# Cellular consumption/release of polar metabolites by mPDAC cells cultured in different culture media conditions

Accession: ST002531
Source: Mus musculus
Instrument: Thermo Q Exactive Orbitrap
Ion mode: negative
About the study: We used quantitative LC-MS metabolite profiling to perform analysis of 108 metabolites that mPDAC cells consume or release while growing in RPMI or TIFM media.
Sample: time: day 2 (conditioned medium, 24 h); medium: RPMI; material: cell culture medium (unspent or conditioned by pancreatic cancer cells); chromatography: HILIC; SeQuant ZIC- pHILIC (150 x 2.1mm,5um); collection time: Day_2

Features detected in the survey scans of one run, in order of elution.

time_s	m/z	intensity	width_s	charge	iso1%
373	423.975	8.8e4	9	-	-
373	464.187	7.3e4	12	-	-
373	423.939	6.3e4	16	-	-
373	523.370	5.5e4	12	-	-
373	256.744	4.7e4	18	-	-
373	360.117	4.5e4	20	-	-
373	115.603	4.5e4	16	-	-
373	146.692	4.3e4	22	-	-
373	135.046	4.3e4	25	-	-
373	506.352	4.2e4	11	-	-
373	188.417	4.2e4	20	-	-
373	117.435	3.8e4	11	-	-
373	264.922	3.7e4	20	-	-
373	97.989	3.6e4	14	-	-
373	85.216	3.3e4	13	-	-
373	222.608	3.3e4	12	-	-
373	169.819	3.3e4	8	-	-
373	74.237	2.9e4	13	-	-
373	167.027	2.6e4	12	-	-
374	89.015	2.1e5	6	-	-
374	89.014	1.6e5	15	-	-
374	89.038	1.1e5	19	-	-
374	182.068	9.1e4	12	-	-
374	662.393	7.3e4	21	-	-
374	210.014	6.2e4	15	-	-
374	96.986	5.1e4	135	-	-
374	384.524	5.1e4	18	-	-
374	149.317	4.3e4	20	-	-
374	469.732	4.2e4	15	-	-
374	88.959	4.1e4	15	-	-
374	138.033	4.0e4	7	-	-
374	260.788	4.0e4	9	-	-
374	97.521	3.9e4	13	-	-
374	312.353	3.8e4	19	-	-
374	287.175	3.7e4	18	-	-
374	86.021	3.7e4	22	-	-
374	85.200	3.6e4	19	-	-
374	165.602	3.6e4	19	-	-
374	395.751	3.5e4	20	-	-
374	115.003	3.4e4	26	-	-
374	340.629	3.2e4	9	-	-
374	271.321	3.1e4	15	-	-
374	182.960	2.9e4	8	-	-
374	70.628	2.9e4	19	-	-
374	119.947	2.7e4	25	-	-
375	89.013	1.3e5	19	-	-
375	89.043	9.2e4	13	-	-
375	159.456	6.2e4	18	-	-
375	300.122	6.1e4	31	-	-
375	215.066	5.6e4	8	-	-
375	159.574	4.6e4	12	-	-
375	301.903	4.4e4	18	-	-
375	115.005	4.2e4	38	-	-
375	89.092	4.2e4	12	-	-
375	436.952	4.0e4	19	-	-
375	205.874	3.5e4	25	-	-
375	271.318	3.4e4	12	-	-
375	80.490	2.9e4	9	-	-
375	81.552	2.7e4	19	-	-
376	638.057	8.6e4	8	-	-
376	227.034	5.5e4	24	-	-
376	261.027	4.4e4	9	-	-
376	74.218	3.9e4	21	-	-
376	115.981	3.8e4	8	-	-
376	74.220	3.8e4	19	-	-
376	85.251	2.8e4	9	-	-
377	114.025	1.3e5	18	-	-
377	188.451	4.3e4	7	-	-
377	244.966	3.9e4	33	-	-
377	184.705	3.4e4	11	-	-
377	176.458	2.7e4	11	-	-
377	206.402	2.3e4	8	-	-
379	89.019	1.2e5	25	-	-
379	424.016	7.8e4	6	-	-
379	335.022	5.0e4	6	-	-
379	71.014	4.7e4	20	-	-
379	463.914	3.9e4	11	-	-
379	250.852	3.5e4	15	-	-
379	261.037	3.4e4	8	-	-
379	469.740	2.9e4	5	-	-
380	170.041	8.9e4	19	-	-
380	89.048	8.9e4	8	-	-
380	92.026	7.8e4	7	-	-
380	237.959	5.9e4	27	-	-
380	357.941	4.5e4	12	-	-
380	207.947	3.9e4	14	-	-
380	75.009	3.4e4	11	-	-
380	166.995	3.1e4	19	-	-
380	81.197	2.9e4	5	-	-
381	638.033	3.9e4	13	-	-
382	339.930	6.3e4	12	-	-
382	161.915	3.4e4	10	-	-
382	128.998	2.7e4	37	-	-
382	196.912	1.9e4	6	-	-
383	274.882	3.9e4	6	-	-
383	243.901	3.4e4	8	-	-
383	343.901	3.4e4	12	-	-
383	391.911	3.0e4	25	-	-
383	209.951	2.8e4	10	-	-
383	137.968	2.3e4	7	-	-
383	137.025	2.2e4	10	-	-
385	101.982	6.5e4	19	-	-
385	314.933	6.4e4	26	-	-
385	143.072	2.7e4	17	-	-
385	149.996	2.6e4	43	-	-
385	186.960	1.9e4	5	-	-
386	124.985	6.6e4	17	-	-
386	94.984	4.5e4	14	-	-
386	85.030	3.9e4	32	-	-
386	80.966	3.4e4	19	-	-
386	152.920	2.7e4	5	-	-
386	119.036	2.2e4	12	-	-
386	167.954	2.1e4	10	-	-
387	96.978	2.0e5	128	-	-
387	237.952	1.7e5	32	-	-
387	115.041	4.1e4	27	-	-
387	160.951	2.3e4	36	-	-
388	277.966	7.1e4	11	-	-
389	115.922	2.0e4	8	-	-
391	315.930	4.3e4	21	-	-
391	295.923	3.8e4	20	-	-
391	240.038	3.8e4	29	-	-
391	356.174	2.5e4	12	-	-
391	206.952	2.0e4	32	-	-
392	130.083	1.1e5	14	-	-
392	94.993	2.1e4	11	-	-
393	215.067	5.1e4	11	-	-
393	130.100	3.8e4	14	-	-
393	113.025	2.2e4	27	-	-
393	165.080	2.1e4	20	-	-
394	162.961	2.9e4	15	-	-
394	207.824	2.4e4	11	-	-
396	76.971	1.5e5	11	-	-
396	136.108	1.1e5	14	-	-
396	131.085	5.8e4	17	-	-
396	184.969	4.0e4	39	-	-
396	226.077	3.2e4	12	-	-
396	297.920	2.3e4	17	-	-
396	238.110	2.2e4	30	-	-
398	228.934	4.1e4	24	-	-
398	130.103	3.4e4	17	-	-
398	130.076	2.7e4	7	-	-
398	283.166	2.7e4	8	-	-
398	130.071	2.5e4	6	-	-
398	157.052	2.4e4	33	-	-
398	358.883	2.2e4	19	-	-
398	130.105	2.0e4	12	-	-
399	334.060	1.0e5	14	-	-
399	199.001	2.6e4	45	-	-
399	335.026	2.2e4	8	-	-
399	159.574	2.0e4	7	-	-
399	523.370	1.9e4	15	-	-
400	304.055	1.4e5	10	1	14
400	166.083	6.4e4	31	-	-
400	270.067	3.3e4	13	-	-
400	177.042	2.9e4	23	-	-
400	233.926	2.5e4	20	-	-
400	188.976	2.0e4	10	-	-
400	463.904	2.0e4	6	-	-
401	173.959	9.3e4	24	-	-
401	139.020	9.2e4	17	-	-
401	91.032	2.3e4	19	-	-
401	662.407	2.0e4	7	-	-
402	76.971	1.7e5	26	-	-
402	232.926	1.1e5	26	-	-
402	154.949	6.5e4	20	-	-
402	159.510	3.8e4	19	-	-
402	139.027	3.4e4	21	-	-
402	310.904	3.3e4	18	-	-
402	130.073	3.2e4	15	-	-
402	86.000	2.4e4	36	-	-
402	293.046	2.3e4	12	-	-
402	132.190	1.9e4	7	-	-
404	208.936	4.4e4	21	-	-
405	98.026	3.3e4	31	-	-
405	355.047	3.0e4	12	-	-
405	320.898	2.2e4	42	-	-
406	310.099	8.6e4	27	-	-
406	333.039	3.0e4	13	-	-
406	139.977	2.4e4	33	-	-
406	423.940	2.2e4	13	-	-
407	126.906	1.5e5	21	-	-
407	191.033	5.1e4	18	-	-
407	128.028	4.8e4	12	-	-
407	400.107	3.5e4	13	-	-
407	300.873	3.1e4	19	-	-
407	290.896	2.3e4	15	-	-
407	188.907	2.2e4	14	-	-
407	168.051	2.0e4	39	-	-
407	137.987	2.0e4	19	-	-
408	411.093	4.4e4	14	-	-
408	213.015	2.5e4	20	-	-
410	322.012	1.4e5	17	-	-
410	197.960	3.7e4	51	-	-
410	149.045	2.2e4	17	-	-
410	257.927	1.9e4	29	-	-
412	244.034	2.6e4	10	-	-
412	261.018	2.0e4	13	-	-
413	153.062	4.5e4	18	-	-
413	334.996	2.9e4	8	-	-
413	121.030	2.2e4	19	-	-
413	586.756	2.2e4	14	-	-
413	104.004	2.0e4	11	-	-
413	506.356	1.9e4	25	-	-
414	128.021	8.2e4	8	-	-
414	457.958	2.8e4	8	-	-
414	98.807	2.1e4	13	-	-
414	250.853	2.1e4	10	-	-
414	199.956	2.0e4	35	-	-
416	299.071	3.3e4	19	-	-
416	225.066	2.8e4	19	-	-
416	242.963	2.5e4	25	-	-
416	83.037	2.1e4	13	-	-
416	366.170	1.9e4	14	-	-
417	174.956	6.2e4	27	-	-
417	161.047	3.5e4	52	-	-
417	164.985	3.2e4	15	-	-
417	94.973	2.2e4	13	-	-
417	351.863	2.1e4	19	-	-
418	308.019	6.5e4	39	-	-
418	94.985	5.1e4	30	-	-
418	115.978	3.0e4	5	-	-
418	85.204	2.3e4	12	-	-
418	85.201	2.2e4	10	-	-
418	74.218	2.0e4	6	-	-
419	350.359	2.5e4	11	-	-
419	156.014	2.1e4	13	-	-
420	160.028	1.9e5	26	-	-
420	638.055	4.6e4	12	-	-
421	335.024	3.7e4	10	-	-
421	339.203	3.1e4	18	-	-
423	128.022	1.8e5	6	-	-
423	224.025	1.2e5	39	-	-
423	196.905	9.4e4	81	-	-
423	190.011	7.3e4	32	-	-
423	159.571	3.7e4	18	-	-
423	136.041	2.5e4	17	-	-
424	98.811	3.2e4	8	-	-
424	141.925	2.8e4	10	-	-
424	227.130	2.4e4	7	-	-
425	128.047	1.2e5	18	-	-
425	133.992	3.6e4	17	-	-
425	115.922	2.9e4	12	-	-
425	137.968	2.8e4	14	-	-
425	586.768	2.5e4	12	-	-
425	292.202	2.4e4	6	-	-
426	137.992	3.9e4	21	-	-
426	255.983	3.6e4	33	-	-
426	229.042	2.8e4	20	-	-
426	280.065	2.3e4	7	-	-
427	133.059	1.3e5	7	-	-
427	117.930	8.1e4	26	-	-
427	523.375	4.9e4	14	-	-
427	753.671	2.9e4	24	-	-
427	98.806	2.7e4	10	-	-
427	121.235	2.3e4	17	-	-
427	190.956	2.1e4	13	-	-
427	97.989	2.1e4	25	-	-
429	128.044	1.9e5	18	-	-
429	133.038	8.1e4	8	-	-
429	133.068	7.6e4	10	-	-
429	212.019	6.2e4	27	-	-
429	115.034	5.1e4	21	-	-
429	245.159	3.3e4	17	-	-
429	98.814	3.3e4	21	-	-
429	92.470	3.1e4	19	-	-
429	74.215	3.0e4	25	-	-
429	115.940	3.0e4	7	-	-
429	85.198	3.0e4	17	-	-
429	184.705	2.9e4	20	-	-
429	320.559	2.7e4	23	-	-
429	105.986	2.5e4	11	-	-
429	312.353	2.5e4	20	-	-
429	90.031	2.1e4	19	-	-
430	159.512	8.3e4	13	-	-
430	267.113	7.7e4	20	-	-
430	553.774	4.9e4	7	-	-
430	350.363	4.8e4	24	-	-
430	423.933	3.8e4	26	-	-
430	638.232	3.5e4	11	-	-
430	130.846	3.4e4	26	-	-
430	146.692	3.3e4	26	-	-
430	159.452	3.1e4	21	-	-
430	113.226	3.0e4	26	-	-
430	128.692	3.0e4	39	-	-
430	469.740	3.0e4	8	-	-
430	98.818	3.0e4	13	-	-
430	98.789	2.9e4	8	-	-
430	85.250	2.8e4	14	-	-
430	99.418	2.6e4	10	-	-
430	98.816	2.5e4	9	-	-
430	98.786	2.3e4	13	-	-
430	80.141	2.3e4	17	-	-
430	73.602	2.0e4	29	-	-
430	88.780	1.9e4	6	-	-
431	297.000	1.1e5	36	-	-
431	143.917	8.0e4	45	-	-
431	232.979	5.9e4	21	-	-
431	335.004	5.8e4	6	-	-
431	865.190	4.9e4	29	-	-
431	361.970	4.8e4	23	-	-
431	207.963	4.5e4	14	-	-
431	250.852	4.1e4	18	-	-
431	155.035	4.0e4	13	-	-
431	93.008	3.8e4	18	-	-
431	301.044	3.6e4	12	-	-
431	384.523	3.6e4	23	-	-
431	301.903	3.5e4	29	-	-
431	119.313	3.5e4	18	-	-
431	287.175	3.5e4	21	-	-
431	256.745	3.3e4	20	-	-
431	411.496	3.2e4	23	-	-
431	74.205	2.9e4	20	-	-
431	74.203	2.8e4	17	-	-
431	71.795	2.7e4	14	-	-
431	436.948	2.6e4	24	-	-
431	173.091	2.6e4	26	-	-
431	74.212	2.6e4	19	-	-
431	79.106	2.4e4	26	-	-
431	81.197	2.3e4	23	-	-
431	74.232	1.9e4	17	-	-
432	150.018	2.2e5	27	-	-
432	135.057	1.4e5	19	-	-
432	284.079	1.2e5	18	-	-
432	84.991	1.2e5	13	-	-
432	111.021	7.8e4	30	-	-
432	662.409	4.9e4	17	-	-
432	265.150	4.6e4	25	-	-
432	523.382	4.0e4	15	-	-
432	294.400	4.0e4	19	-	-
432	228.962	3.8e4	7	-	-
432	469.733	3.5e4	17	-	-
432	188.418	3.5e4	30	-	-
432	206.191	3.5e4	11	-	-
432	340.921	3.4e4	7	-	-
432	360.118	3.4e4	19	-	-
432	149.316	3.3e4	15	-	-
432	104.413	3.3e4	21	-	-
432	115.954	3.2e4	11	-	-
432	197.527	3.2e4	25	-	-
432	107.594	3.0e4	24	-	-
432	115.964	3.0e4	15	-	-
432	85.183	2.9e4	12	-	-
432	94.773	2.9e4	25	-	-
432	89.206	2.7e4	21	-	-
432	82.636	2.6e4	26	-	-
432	111.491	2.2e4	23	-	-
433	174.042	5.3e4	13	-	-
433	423.941	4.7e4	25	-	-
433	753.657	3.9e4	13	-	-
433	159.455	3.9e4	25	-	-
433	115.004	3.8e4	32	-	-
433	211.734	3.6e4	13	-	-
433	381.977	3.4e4	39	-	-
433	92.471	3.4e4	11	-	-
433	216.295	3.3e4	27	-	-
433	85.176	3.3e4	12	-	-
433	463.895	3.2e4	12	-	-
433	224.257	3.0e4	6	-	-
433	329.088	2.7e4	15	-	-
433	74.843	2.7e4	20	-	-
433	85.200	2.7e4	12	-	-
433	115.973	2.6e4	13	-	-
433	109.239	2.1e4	14	-	-
433	98.804	2.1e4	15	-	-
433	78.090	2.0e4	23	-	-
433	86.021	2.0e4	19	-	-
433	75.796	1.9e4	13	-	-
435	128.024	2.0e5	5	-	-
435	133.059	1.3e5	8	-	-
435	134.050	7.1e4	17	-	-
435	116.072	6.6e4	17	-	-
435	218.006	6.0e4	19	-	-
435	687.958	3.3e4	14	-	-
435	144.137	3.2e4	10	-	-
435	88.799	3.2e4	17	-	-
435	119.947	3.2e4	21	-	-
435	108.137	3.1e4	20	-	-
435	162.539	3.1e4	26	-	-
435	221.007	3.0e4	27	-	-
435	244.961	2.9e4	30	-	-
435	165.601	2.8e4	25	-	-
435	152.924	2.5e4	6	-	-
435	81.553	2.2e4	25	-	-
435	90.446	2.0e4	27	-	-
436	128.045	9.7e4	27	-	-
436	128.073	5.8e4	23	-	-
436	141.987	5.5e4	24	-	-
436	365.138	4.6e4	18	-	-
436	128.009	4.4e4	10	-	-
436	256.742	3.5e4	7	-	-
436	229.042	3.4e4	10	-	-
436	340.993	3.3e4	24	-	-
436	109.794	3.1e4	30	-	-
436	205.875	3.1e4	18	-	-
436	121.884	2.7e4	27	-	-
436	541.271	2.4e4	7	-	-
436	72.391	2.4e4	21	-	-
437	128.048	2.2e5	14	-	-
437	128.026	1.4e5	5	-	-
